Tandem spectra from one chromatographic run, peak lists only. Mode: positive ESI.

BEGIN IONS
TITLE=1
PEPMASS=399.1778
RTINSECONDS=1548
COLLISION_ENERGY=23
399.178 100
202.066 5
62.927 3
193.125 2
360.094 2
310.759 2
END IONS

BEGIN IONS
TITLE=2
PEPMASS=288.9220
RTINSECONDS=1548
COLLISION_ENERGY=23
220.935 100
51.259 55
143.728 55
80.550 53
END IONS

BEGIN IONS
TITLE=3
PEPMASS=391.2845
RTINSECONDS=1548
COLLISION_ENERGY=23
103.982 100
232.201 97
237.125 95
169.914 89
189.209 89
61.985 89
97.888 88
105.119 88
161.813 83
299.760 74
END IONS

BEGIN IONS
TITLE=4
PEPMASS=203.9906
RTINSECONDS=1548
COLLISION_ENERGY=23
203.991 100
109.997 22
103.115 22
END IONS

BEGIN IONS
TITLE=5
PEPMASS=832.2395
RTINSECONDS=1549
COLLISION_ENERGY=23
355.070 100
299.062 22
281.051 15
429.089 13
228.970 11
239.096 11
415.038 9
107.967 9
221.085 8
503.107 8
404.440 7
611.573 7
149.043 7
END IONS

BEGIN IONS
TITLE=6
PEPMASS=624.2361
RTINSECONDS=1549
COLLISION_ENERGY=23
436.235 100
154.826 96
354.357 96
66.932 91
177.842 89
END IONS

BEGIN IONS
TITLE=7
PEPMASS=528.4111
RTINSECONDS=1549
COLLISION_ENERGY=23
501.030 100
278.786 80
215.647 80
END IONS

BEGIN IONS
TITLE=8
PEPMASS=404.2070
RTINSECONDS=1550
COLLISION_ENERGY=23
228.965 100
181.849 72
127.969 70
169.197 66
112.152 65
END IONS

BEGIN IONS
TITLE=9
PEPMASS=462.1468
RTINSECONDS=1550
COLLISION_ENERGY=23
228.973 100
228.958 46
144.993 31
176.083 28
310.678 28
420.982 28
56.999 24
END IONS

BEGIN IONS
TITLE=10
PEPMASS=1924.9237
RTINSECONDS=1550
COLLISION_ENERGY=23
202.089 100
1866.772 92
1701.764 91
283.899 83
232.709 79
1765.751 77
926.485 76
237.041 70
215.790 69
280.718 67
END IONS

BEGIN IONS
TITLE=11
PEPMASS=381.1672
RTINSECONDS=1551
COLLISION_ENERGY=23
381.167 100
214.166 7
88.978 6
121.117 6
269.012 6
END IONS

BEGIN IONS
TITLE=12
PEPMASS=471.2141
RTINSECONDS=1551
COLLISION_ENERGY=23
471.214 100
99.086 19
69.007 17
228.961 16
381.128 15
140.172 14
95.053 14
226.257 14
END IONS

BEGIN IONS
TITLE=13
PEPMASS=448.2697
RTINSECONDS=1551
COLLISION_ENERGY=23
228.873 100
207.000 89
249.119 86
114.106 80
103.023 73
END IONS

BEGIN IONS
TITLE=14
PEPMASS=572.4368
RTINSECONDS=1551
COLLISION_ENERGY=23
82.035 100
349.116 100
496.018 95
79.878 88
226.104 79
71.030 74
END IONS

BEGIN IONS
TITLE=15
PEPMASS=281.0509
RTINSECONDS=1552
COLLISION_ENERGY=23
281.051 100
202.090 61
228.969 38
59.888 35
279.309 33
130.120 32
END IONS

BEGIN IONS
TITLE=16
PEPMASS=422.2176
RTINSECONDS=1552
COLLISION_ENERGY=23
202.089 100
109.013 72
98.945 67
88.978 65
108.046 61
122.059 60
END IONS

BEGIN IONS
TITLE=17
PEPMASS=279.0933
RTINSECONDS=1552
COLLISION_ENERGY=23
279.093 100
180.984 6
242.491 5
52.442 5
84.000 5
70.552 5
78.438 5
70.250 5
50.688 5
END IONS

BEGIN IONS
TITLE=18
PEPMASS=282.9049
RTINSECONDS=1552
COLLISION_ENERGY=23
228.973 100
202.089 71
228.958 56
252.258 35
257.309 32
END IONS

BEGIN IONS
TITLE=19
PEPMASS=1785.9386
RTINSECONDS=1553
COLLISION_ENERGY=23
296.794 100
926.626 95
561.564 85
203.556 83
250.031 76
153.548 76
END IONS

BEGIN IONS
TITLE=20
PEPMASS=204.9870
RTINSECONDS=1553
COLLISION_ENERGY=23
204.987 100
202.089 23
85.023 10
188.153 10
END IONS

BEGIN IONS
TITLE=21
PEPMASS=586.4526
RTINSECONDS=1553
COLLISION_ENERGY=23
219.579 100
253.337 98
77.504 97
554.907 97
80.680 96
198.389 94
508.742 90
99.642 87
108.861 85
64.112 84
312.448 84
120.196 80
END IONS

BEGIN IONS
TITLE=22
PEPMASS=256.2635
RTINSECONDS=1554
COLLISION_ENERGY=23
256.263 100
228.961 1
END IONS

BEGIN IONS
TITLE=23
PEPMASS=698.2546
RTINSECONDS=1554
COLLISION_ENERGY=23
228.964 100
268.151 89
413.459 89
74.989 87
517.057 82
349.893 82
293.358 80
295.103 77
175.983 75
END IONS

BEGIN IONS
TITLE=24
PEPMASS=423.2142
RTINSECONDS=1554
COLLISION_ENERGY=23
423.214 100
202.089 13
102.064 6
143.059 6
268.222 6
END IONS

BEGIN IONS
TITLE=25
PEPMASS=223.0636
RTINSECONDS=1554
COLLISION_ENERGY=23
223.063 100
202.089 24
69.100 15
87.897 14
151.141 13
END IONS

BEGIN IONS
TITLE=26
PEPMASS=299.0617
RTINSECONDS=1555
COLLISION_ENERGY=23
228.969 100
225.127 39
299.062 31
228.957 30
60.080 27
218.196 26
114.070 24
165.138 23
120.967 22
END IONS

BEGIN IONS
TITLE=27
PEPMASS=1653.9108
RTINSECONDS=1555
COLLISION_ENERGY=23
1602.629 100
168.842 95
1145.888 94
1429.961 92
1424.772 89
407.891 89
1014.590 82
689.545 78
561.173 77
209.966 75
END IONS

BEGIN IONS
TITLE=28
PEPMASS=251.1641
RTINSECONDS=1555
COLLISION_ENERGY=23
251.163 100
135.081 78
186.019 20
179.079 18
END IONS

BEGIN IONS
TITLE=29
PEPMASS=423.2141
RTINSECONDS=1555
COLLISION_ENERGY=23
275.051 100
61.927 95
239.957 91
289.743 89
END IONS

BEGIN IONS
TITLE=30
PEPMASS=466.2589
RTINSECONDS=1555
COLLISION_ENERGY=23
202.090 100
228.970 79
298.172 65
53.041 65
165.810 63
193.796 60
454.704 56
195.012 56
79.893 55
104.067 54
83.110 54
62.011 52
217.934 52
END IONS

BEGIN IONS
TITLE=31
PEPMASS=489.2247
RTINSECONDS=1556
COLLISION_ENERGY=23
308.277 100
84.139 96
292.510 96
69.348 95
74.533 95
237.486 95
110.457 94
103.651 92
203.007 92
88.978 90
69.288 89
53.780 86
83.416 86
58.192 85
END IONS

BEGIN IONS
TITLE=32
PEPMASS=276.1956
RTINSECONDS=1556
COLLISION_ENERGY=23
276.196 100
202.089 73
104.857 52
220.133 48
76.964 42
231.865 41
97.867 40
END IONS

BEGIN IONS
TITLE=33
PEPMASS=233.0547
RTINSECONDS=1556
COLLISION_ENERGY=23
233.054 100
59.936 22
65.947 21
174.916 21
189.852 19
END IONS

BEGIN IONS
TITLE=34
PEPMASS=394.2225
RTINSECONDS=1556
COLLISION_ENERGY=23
208.955 100
195.825 82
66.983 82
312.235 80
106.038 79
160.821 79
186.144 76
END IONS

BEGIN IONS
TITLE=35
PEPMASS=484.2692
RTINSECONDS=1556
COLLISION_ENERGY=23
484.274 100
228.967 61
406.036 42
216.238 41
130.108 41
352.070 38
105.904 36
END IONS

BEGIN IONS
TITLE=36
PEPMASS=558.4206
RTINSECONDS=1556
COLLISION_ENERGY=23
104.025 100
238.062 85
250.265 84
298.962 82
76.038 78
272.195 77
191.875 76
126.942 75
490.868 68
END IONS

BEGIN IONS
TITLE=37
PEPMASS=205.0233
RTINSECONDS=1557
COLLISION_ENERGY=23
205.023 100
88.978 23
152.002 8
END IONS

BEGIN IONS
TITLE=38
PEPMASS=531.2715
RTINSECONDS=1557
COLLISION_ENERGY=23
531.272 100
202.089 39
357.862 25
431.827 22
313.292 20
END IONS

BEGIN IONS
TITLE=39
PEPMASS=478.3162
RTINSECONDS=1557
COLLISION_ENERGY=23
207.921 100
381.193 99
80.100 97
64.090 96
125.094 95
81.065 94
55.908 92
235.221 85
147.924 83
239.774 83
293.757 81
242.226 80
END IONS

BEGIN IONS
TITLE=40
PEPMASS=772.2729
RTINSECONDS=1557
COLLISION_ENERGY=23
202.089 100
80.948 84
512.340 67
690.863 67
239.096 66
511.157 61
640.948 58
403.174 58
419.167 57
181.844 55
END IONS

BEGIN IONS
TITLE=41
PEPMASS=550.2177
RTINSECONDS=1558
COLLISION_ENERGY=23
202.090 100
106.068 50
339.693 49
166.993 49
255.787 47
441.784 46
65.962 45
116.088 42
END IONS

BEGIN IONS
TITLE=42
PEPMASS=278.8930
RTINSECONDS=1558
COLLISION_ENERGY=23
228.958 100
84.011 99
246.954 93
END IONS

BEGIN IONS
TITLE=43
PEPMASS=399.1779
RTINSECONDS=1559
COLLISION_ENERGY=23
399.178 100
202.078 12
66.005 2
267.330 2
163.168 2
232.912 2
355.656 2
328.110 2
END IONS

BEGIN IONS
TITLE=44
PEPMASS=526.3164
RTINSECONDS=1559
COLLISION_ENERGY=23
202.078 100
228.961 64
228.977 28
172.839 18
255.226 17
END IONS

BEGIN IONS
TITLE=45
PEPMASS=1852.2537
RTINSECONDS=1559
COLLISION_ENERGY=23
202.078 100
277.988 21
1189.137 20
501.305 20
209.240 19
1250.809 19
403.310 17
368.820 17
395.462 17
186.465 16
658.167 16
182.424 16
END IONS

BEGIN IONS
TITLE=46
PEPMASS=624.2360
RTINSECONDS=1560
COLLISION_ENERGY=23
202.078 100
84.939 18
88.978 18
143.974 17
160.129 15
294.986 15
END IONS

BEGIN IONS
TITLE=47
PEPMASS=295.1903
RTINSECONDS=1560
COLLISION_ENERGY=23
202.078 100
63.909 19
125.124 17
288.351 17
51.950 17
184.780 16
160.182 15
51.038 15
END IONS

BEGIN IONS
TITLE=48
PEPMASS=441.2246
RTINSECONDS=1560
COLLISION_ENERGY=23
441.224 100
202.077 22
435.269 5
203.080 4
308.190 3
END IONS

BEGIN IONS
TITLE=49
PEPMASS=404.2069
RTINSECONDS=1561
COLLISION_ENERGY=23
202.077 100
173.100 23
125.980 22
229.848 21
END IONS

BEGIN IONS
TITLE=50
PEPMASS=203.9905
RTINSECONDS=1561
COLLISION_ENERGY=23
203.991 100
202.077 61
END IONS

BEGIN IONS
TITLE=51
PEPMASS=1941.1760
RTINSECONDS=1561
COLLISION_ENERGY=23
355.545 100
1350.017 86
716.853 86
1412.965 85
153.728 81
793.436 71
END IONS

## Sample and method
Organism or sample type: Homo sapiens
Mass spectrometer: Thermo Orbitrap Exploris 240
Treatment: HCMV infection (TB40/E-GFP)
Time: 24 hours post infection
Material: cultured fibroblast cells
Strain: HFF-hTERT fibroblasts
Sample: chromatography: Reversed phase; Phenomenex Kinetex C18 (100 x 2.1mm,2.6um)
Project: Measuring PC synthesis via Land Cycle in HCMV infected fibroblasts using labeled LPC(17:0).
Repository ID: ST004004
